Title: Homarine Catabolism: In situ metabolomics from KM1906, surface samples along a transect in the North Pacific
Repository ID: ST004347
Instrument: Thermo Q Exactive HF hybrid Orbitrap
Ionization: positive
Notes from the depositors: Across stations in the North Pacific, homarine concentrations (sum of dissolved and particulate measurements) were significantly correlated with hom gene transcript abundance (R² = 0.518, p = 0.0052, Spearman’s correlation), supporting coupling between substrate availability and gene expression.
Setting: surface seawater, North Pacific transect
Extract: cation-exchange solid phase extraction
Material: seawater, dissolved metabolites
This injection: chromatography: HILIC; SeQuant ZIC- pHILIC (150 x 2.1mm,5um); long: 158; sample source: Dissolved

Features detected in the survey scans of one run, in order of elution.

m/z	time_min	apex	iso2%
492.324	4.97	6.4e4	-
219.035	4.97	1.8e4	-
170.154	4.97	1.6e4	-
324.217	4.98	2.9e4	-
94.053	4.98	1.5e4	-
200.128	5.00	2.4e4	-
425.267	5.00	2.3e4	-
105.034	5.00	2.1e4	-
198.149	5.01	1.8e4	-
104.107	5.01	1.6e4	-
196.957	5.04	2.6e4	-
432.238	5.04	1.8e4	-
246.243	5.04	1.7e4	-
257.056	5.04	1.6e4	-
438.380	5.04	1.6e4	-
184.038	5.06	1.9e4	-
198.113	5.06	1.5e4	-
257.153	5.08	5.3e4	-
131.043	5.08	4.2e4	-
157.170	5.08	1.8e4	-
141.983	5.08	1.7e4	-
182.118	5.08	1.6e4	-
154.119	5.09	4.4e4	-
521.359	5.09	3.8e4	-
216.020	5.09	3.6e4	-
100.040	5.09	2.4e4	-
129.102	5.09	2.2e4	-
228.123	5.09	2.1e4	-
128.144	5.09	2.0e4	-
126.075	5.09	2.0e4	-
153.091	5.09	1.7e4	-
140.046	5.11	2.0e4	-
394.353	5.11	1.7e4	-
191.045	5.11	1.7e4	-
415.212	5.11	1.5e4	-
194.959	5.12	2.7e4	-
359.205	5.12	1.5e4	-
120.056	5.14	4.2e4	-
96.056	5.14	4.0e4	-
300.998	5.14	3.8e4	-
